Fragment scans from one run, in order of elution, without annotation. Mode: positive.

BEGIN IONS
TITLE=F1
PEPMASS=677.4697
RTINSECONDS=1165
81.067 11
95.084 19
109.102 14
121.101 11
135.115 13
145.101 11
147.117 19
149.132 11
161.131 14
175.146 10
269.226 100
270.225 22
287.236 45
659.465 14
END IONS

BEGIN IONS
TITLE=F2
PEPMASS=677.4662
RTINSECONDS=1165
95.085 13
109.100 11
121.101 12
135.115 13
145.099 12
147.117 15
149.132 11
175.146 12
187.148 10
213.162 12
227.175 10
269.226 100
270.228 21
287.233 36
END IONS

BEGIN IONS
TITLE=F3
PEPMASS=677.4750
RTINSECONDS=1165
95.083 19
107.085 12
109.101 10
133.102 12
135.117 11
145.098 12
147.116 10
149.130 15
161.130 12
213.163 12
269.227 100
270.229 29
287.237 36
659.472 17
END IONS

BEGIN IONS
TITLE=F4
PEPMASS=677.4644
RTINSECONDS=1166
95.085 21
109.101 18
121.100 12
133.099 15
135.116 13
145.105 14
147.113 14
173.130 12
175.141 12
201.161 14
227.180 11
269.225 100
270.227 19
287.232 34
END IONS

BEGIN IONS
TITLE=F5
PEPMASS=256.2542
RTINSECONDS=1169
69.070 18
71.084 16
74.061 25
83.085 14
85.065 9
85.119 7
88.074 100
98.111 9
102.089 47
114.082 9
116.105 20
130.121 11
END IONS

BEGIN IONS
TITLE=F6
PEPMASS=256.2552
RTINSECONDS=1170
69.071 19
71.047 12
71.083 25
74.059 29
88.075 100
89.078 11
95.095 10
102.091 73
114.090 14
116.105 25
144.131 14
END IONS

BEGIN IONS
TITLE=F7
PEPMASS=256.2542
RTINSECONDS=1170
69.068 20
71.084 12
74.059 59
83.084 11
88.075 100
95.080 14
97.064 10
100.074 11
102.088 80
116.108 44
130.109 10
130.132 10
END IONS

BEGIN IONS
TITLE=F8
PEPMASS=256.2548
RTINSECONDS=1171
69.068 12
71.047 9
71.084 25
74.059 39
88.075 100
95.084 17
97.100 12
100.074 12
102.092 64
116.106 22
149.132 10
END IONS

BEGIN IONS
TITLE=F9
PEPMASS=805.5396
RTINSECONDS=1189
95.088 8
109.100 28
149.131 21
271.239 42
272.243 12
375.251 100
376.257 28
377.264 10
393.263 62
394.265 12
479.264 10
751.519 64
752.517 30
753.505 9
END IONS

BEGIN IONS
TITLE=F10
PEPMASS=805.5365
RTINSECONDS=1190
95.084 9
109.101 25
149.132 10
271.242 32
273.265 9
289.253 14
375.253 100
376.250 23
393.259 54
394.265 16
751.510 51
751.616 16
752.515 31
753.512 12
END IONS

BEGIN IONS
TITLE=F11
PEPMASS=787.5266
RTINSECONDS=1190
95.085 12
109.100 24
123.116 11
135.113 21
149.132 27
163.148 11
189.165 15
271.244 29
272.248 15
273.258 11
375.250 100
376.257 31
393.264 13
479.255 16
END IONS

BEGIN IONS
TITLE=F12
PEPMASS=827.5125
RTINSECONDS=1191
730.140 4
812.433 4
827.524 100
END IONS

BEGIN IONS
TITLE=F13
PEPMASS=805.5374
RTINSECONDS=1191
95.085 7
109.101 20
149.132 13
163.146 11
271.242 43
272.244 7
273.252 6
375.250 100
376.257 20
393.259 51
394.267 16
751.514 50
752.516 28
753.524 8
END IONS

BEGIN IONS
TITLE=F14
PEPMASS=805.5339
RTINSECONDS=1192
109.100 26
121.101 8
135.114 9
149.132 14
163.150 8
175.143 8
271.243 50
272.245 12
375.250 100
376.252 30
393.260 54
394.262 21
751.514 70
752.506 40
END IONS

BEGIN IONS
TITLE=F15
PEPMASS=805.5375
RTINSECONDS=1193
109.099 30
149.133 10
163.145 9
271.240 48
272.246 11
273.258 8
289.252 7
375.251 100
376.253 26
393.264 54
394.282 8
751.499 42
752.514 23
753.507 8
END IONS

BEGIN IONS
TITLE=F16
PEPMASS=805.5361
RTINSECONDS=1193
109.100 29
121.103 9
215.177 8
271.239 44
272.250 10
273.246 8
289.256 9
375.252 100
376.251 22
393.259 56
394.268 19
751.509 60
752.514 35
753.536 8
END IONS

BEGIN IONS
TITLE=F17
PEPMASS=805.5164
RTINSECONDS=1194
95.085 8
109.100 18
149.132 14
271.242 42
272.242 10
375.249 100
376.256 28
377.254 8
393.260 50
394.264 11
751.514 59
751.676 9
752.511 36
753.519 10
END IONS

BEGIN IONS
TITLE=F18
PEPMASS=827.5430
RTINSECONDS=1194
827.515 100
827.792 6
END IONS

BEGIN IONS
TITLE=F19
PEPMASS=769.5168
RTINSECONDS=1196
107.082 13
109.102 17
121.101 17
135.116 20
149.130 17
161.127 16
215.176 11
271.243 37
272.241 11
289.249 22
375.249 100
376.256 22
393.257 53
394.267 11
END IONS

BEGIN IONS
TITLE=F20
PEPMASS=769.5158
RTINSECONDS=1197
95.084 14
109.101 28
123.115 22
149.132 22
161.132 19
163.151 15
177.163 14
271.239 79
272.246 18
289.253 29
375.251 100
376.258 24
393.260 56
394.254 16
END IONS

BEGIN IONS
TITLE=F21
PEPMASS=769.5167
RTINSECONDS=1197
81.070 15
95.085 21
109.100 32
135.115 23
147.115 16
149.134 25
163.148 13
271.238 79
272.240 19
289.254 24
375.251 100
393.259 52
394.264 23
751.550 15
END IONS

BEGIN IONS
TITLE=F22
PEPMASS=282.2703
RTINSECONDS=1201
69.069 91
71.084 22
81.069 28
83.085 100
86.060 27
95.084 33
97.063 30
97.101 71
100.076 33
107.085 26
111.078 30
114.092 25
121.101 29
135.117 22
END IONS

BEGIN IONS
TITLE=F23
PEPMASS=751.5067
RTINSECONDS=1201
81.068 25
95.085 40
109.099 36
119.084 24
121.101 28
123.118 31
135.119 32
149.133 43
163.150 34
215.180 25
271.241 90
289.252 100
290.254 24
375.251 63
END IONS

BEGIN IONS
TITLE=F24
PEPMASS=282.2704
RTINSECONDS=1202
69.069 87
71.084 32
81.070 33
83.085 100
86.058 27
95.085 30
97.063 39
97.100 71
100.076 29
109.099 27
111.081 21
114.092 31
121.102 21
135.114 21
END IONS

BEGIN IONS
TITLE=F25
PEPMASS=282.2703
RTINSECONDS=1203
69.069 100
71.086 30
81.068 31
83.085 81
86.057 25
93.069 23
95.085 30
97.101 81
100.075 27
109.101 24
111.081 28
111.117 26
114.090 33
121.100 33
END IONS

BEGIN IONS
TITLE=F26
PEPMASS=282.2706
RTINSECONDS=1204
69.069 100
71.084 31
81.069 30
83.084 88
86.059 25
93.069 26
95.084 24
97.101 77
100.074 52
107.084 20
111.079 25
114.091 25
121.101 28
135.115 23
END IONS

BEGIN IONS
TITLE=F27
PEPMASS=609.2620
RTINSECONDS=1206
133.104 5
135.105 4
282.275 6
424.676 4
591.245 9
591.348 6
592.226 4
609.263 100
END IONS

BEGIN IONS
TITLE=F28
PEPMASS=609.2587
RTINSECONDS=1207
121.103 35
271.238 38
282.336 40
337.161 48
472.308 38
485.174 37
591.251 100
592.259 39
END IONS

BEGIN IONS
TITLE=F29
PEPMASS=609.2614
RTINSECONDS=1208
282.305 100
285.276 100
591.253 100
END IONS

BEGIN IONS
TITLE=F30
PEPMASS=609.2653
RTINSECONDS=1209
123.114 5
591.255 6
609.269 100
END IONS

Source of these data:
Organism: Eremophila galeata
Acquired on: micrOTOF-Q II
Study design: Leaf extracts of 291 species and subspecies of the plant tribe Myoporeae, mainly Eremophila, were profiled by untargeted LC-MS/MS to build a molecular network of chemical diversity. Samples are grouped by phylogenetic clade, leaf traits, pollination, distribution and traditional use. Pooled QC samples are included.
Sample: setting: eremean; material: leaf extract; phylogenetic clade: h11
Dataset: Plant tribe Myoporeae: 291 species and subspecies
